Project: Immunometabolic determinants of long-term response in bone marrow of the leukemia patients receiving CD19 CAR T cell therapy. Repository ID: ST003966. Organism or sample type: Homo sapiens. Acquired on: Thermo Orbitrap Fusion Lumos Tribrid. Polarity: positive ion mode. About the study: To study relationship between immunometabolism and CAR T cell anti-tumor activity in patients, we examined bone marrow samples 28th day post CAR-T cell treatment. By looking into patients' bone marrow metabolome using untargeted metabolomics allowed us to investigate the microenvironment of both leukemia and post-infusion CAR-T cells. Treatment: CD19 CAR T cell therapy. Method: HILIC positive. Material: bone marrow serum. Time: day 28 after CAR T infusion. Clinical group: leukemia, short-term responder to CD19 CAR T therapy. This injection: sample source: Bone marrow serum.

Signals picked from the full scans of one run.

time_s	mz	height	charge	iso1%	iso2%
334	361.274	7.9e5	1	20	-
334	341.305	6.2e5	-	-	-
334	524.274	4.3e5	-	-	-
334	190.098	2.7e5	-	-	-
334	454.329	2.7e5	-	-	-
334	91.054	2.4e5	-	-	-
334	464.313	2.3e5	-	-	-
334	128.082	2.2e5	-	-	-
334	170.060	2.1e5	-	-	-
334	466.293	1.8e5	-	-	-
334	136.062	1.8e5	-	-	-
334	261.068	1.8e5	-	-	-
334	339.289	1.6e6	-	-	-
334	146.060	7.5e5	-	-	-
334	532.251	6.6e5	1	35	-
334	388.306	5.3e5	-	-	-
334	462.298	4.6e5	-	-	-
334	599.503	3.8e5	-	-	-
334	288.253	2.7e5	-	-	-
334	291.253	2.7e5	-	-	-
334	146.980	2.3e5	-	-	-
335	300.217	1.4e6	1	19	-
335	603.534	9.2e5	-	-	-
335	386.290	5.6e5	-	-	-
335	601.518	4.0e5	-	-	-
335	165.113	2.7e5	-	-	-
335	266.139	2.7e5	-	-	-
335	290.132	2.5e5	-	-	-
335	228.020	2.4e5	-	-	-
335	262.191	2.1e5	-	-	-
335	271.242	2.1e5	-	-	-
335	189.114	2.0e5	-	-	-
335	605.547	1.7e5	-	-	-
336	118.123	1.7e6	-	-	-
336	130.065	1.1e6	-	-	-
336	460.282	1.0e6	1	27	-
336	306.279	4.2e5	-	-	-
336	358.259	3.5e5	-	-	-
336	577.518	2.7e5	-	-	-
336	285.094	1.8e5	-	-	-
336	585.270	1.2e6	1	47	9
336	83.060	1.2e6	-	-	-
336	540.366	1.0e6	1	28	-
336	440.277	9.5e5	1	20	-
336	313.274	9.4e5	-	-	-
336	105.066	6.2e5	-	-	-
336	575.503	5.4e5	1	44	-
336	171.149	3.4e5	-	-	-
336	239.149	3.2e5	-	-	-
336	330.228	2.0e5	-	-	-
337	156.113	7.7e5	-	-	-
337	101.107	6.6e5	-	-	-
337	377.166	4.1e5	-	-	-
337	436.282	3.7e5	-	-	-
337	444.380	3.3e5	1	33	-
337	175.087	3.1e5	-	-	-
337	267.207	3.0e5	-	-	-
337	218.092	3.0e5	-	-	-
337	384.275	2.8e5	-	-	-
337	229.004	2.2e5	-	-	-
337	252.020	7.3e5	-	-	-
337	452.277	6.1e5	1	20	-
337	88.051	3.2e5	-	-	-
337	228.196	2.5e5	-	-	-
338	124.087	1.1e6	-	-	-
338	479.229	7.3e5	-	-	-
338	221.092	5.3e5	1	15	-
338	210.993	4.2e5	-	-	-
338	144.982	3.9e5	-	-	-
338	478.197	1.1e6	1	28	-
338	448.306	9.5e5	1	31	-
338	87.055	3.0e5	-	-	-
338	470.288	2.1e5	-	-	-
339	534.316	3.2e5	1	25	-
339	111.092	3.1e5	-	-	-
339	241.204	2.6e5	-	-	-
339	500.179	2.0e5	-	-	-
339	318.127	6.0e5	1	20	-
339	459.250	4.1e5	-	-	-
339	360.274	2.8e5	-	-	-
339	100.112	1.9e5	-	-	-
340	112.050	9.0e5	-	-	-
340	182.165	3.4e5	-	-	-
340	332.243	2.1e5	-	-	-
340	172.087	2.1e5	-	-	-
341	317.143	7.7e5	1	16	-
341	583.756	4.0e5	-	-	-
341	605.237	3.6e5	1	36	-
341	315.134	3.4e5	-	-	-
341	312.217	3.1e5	-	-	-
341	286.151	2.5e5	-	-	-
341	358.259	1.9e5	-	-	-
341	581.239	8.0e5	-	-	-
341	170.129	7.3e5	-	-	-
341	582.245	5.9e5	-	-	-
341	137.071	3.9e5	-	-	-
341	295.108	3.3e5	-	-	-
341	308.185	3.0e5	-	-	-
342	125.107	8.5e5	-	-	-
342	236.176	2.2e5	-	-	-
344	199.001	7.4e5	-	-	-
344	130.061	5.4e5	-	-	-
344	264.049	4.4e5	-	-	-
344	274.201	3.1e5	-	-	-
344	234.197	1.9e5	-	-	-
344	149.071	1.8e5	-	-	-
344	451.180	1.8e5	-	-	-
344	140.002	1.0e6	1	5	-
344	138.055	5.0e5	-	-	-
344	153.041	4.1e5	-	-	-
344	473.161	3.2e5	-	-	-
344	227.091	2.7e5	-	-	-
344	120.065	2.3e5	-	-	-
344	73.076	2.0e5	-	-	-
344	153.054	1.9e5	-	-	-
344	224.030	1.8e5	-	-	-
344	92.037	1.7e5	-	-	-
345	124.087	1.7e6	1	8	-
345	240.102	5.2e5	1	17	-
345	197.128	2.2e5	-	-	-
345	190.098	1.8e5	-	-	-
345	472.303	1.9e6	1	25	6
345	479.229	9.0e5	1	24	-
345	467.348	7.9e5	1	38	-
345	508.374	6.7e5	-	-	-
345	675.407	2.7e5	-	-	-
345	196.144	2.7e5	-	-	-
345	321.258	2.0e5	-	-	-
345	139.988	1.8e5	-	-	-
346	158.154	1.8e6	1	11	-
346	339.268	7.5e5	1	28	-
346	416.316	7.4e5	1	30	-
346	289.253	4.3e5	-	-	-
346	330.227	3.2e5	-	-	-
346	151.087	1.5e6	-	-	-
346	191.107	9.2e5	-	-	-
346	245.154	7.9e5	-	-	-
346	205.122	7.9e5	-	-	-
346	217.122	4.3e5	-	-	-
346	271.165	4.2e5	-	-	-
346	163.075	3.6e5	-	-	-
346	523.288	3.0e5	-	-	-
346	302.196	2.8e5	-	-	-
346	165.091	2.6e5	-	-	-
346	484.303	2.0e5	-	-	-
346	149.060	2.0e5	-	-	-
346	74.098	1.8e5	-	-	-
347	584.262	7.6e5	-	-	-
347	178.289	5.2e5	-	-	-
347	582.245	2.0e5	-	-	-
347	283.108	7.0e5	-	-	-
347	332.243	5.6e5	-	-	-
347	581.239	3.1e5	-	-	-
347	102.975	1.7e5	-	-	-
348	665.245	5.9e5	1	41	-
348	72.081	5.8e5	-	-	-
348	88.076	3.7e5	-	-	-
348	492.186	3.3e5	-	-	-
348	281.117	2.5e5	-	-	-
348	284.186	1.9e5	-	-	-
349	190.050	8.2e5	-	-	-
349	116.107	5.7e5	-	-	-
349	377.146	3.4e5	-	-	-
349	207.207	3.2e5	-	-	-
349	157.975	2.3e5	-	-	-
350	140.002	1.2e6	-	-	-
350	74.098	1.8e5	-	-	-
350	181.028	7.0e5	-	-	-
350	200.997	3.6e5	-	-	-
351	129.102	9.8e5	1	8	-
351	120.081	7.0e5	-	-	-
351	537.879	2.3e5	-	-	-
351	458.348	2.2e5	-	-	-
351	111.092	1.8e5	-	-	-
352	124.087	1.7e6	-	-	-
352	125.107	7.3e5	1	10	-
352	83.060	7.0e5	-	-	-
352	118.086	5.9e5	-	-	-
352	180.102	4.2e5	-	-	-
352	152.047	2.4e5	-	-	-
352	444.379	1.8e5	-	-	-
352	490.207	8.2e5	1	24	-
352	301.118	7.8e5	1	19	-
352	149.096	3.7e5	1	12	-
352	531.220	3.7e5	-	-	-
352	80.131	3.6e5	-	-	-
352	74.060	3.3e5	-	-	-
352	261.068	2.5e5	-	-	-
352	156.984	2.4e5	-	-	-
352	220.108	2.3e5	-	-	-
352	137.107	2.2e5	-	-	-
352	266.166	2.2e5	-	-	-
352	253.105	1.9e5	-	-	-
352	471.176	1.8e5	1	31	-
353	526.264	1.3e6	1	33	-
353	524.249	1.1e6	-	-	-
353	463.233	9.0e5	1	23	-
353	532.251	6.6e5	1	38	7
353	331.191	5.3e5	-	-	-
353	285.185	3.8e5	-	-	-
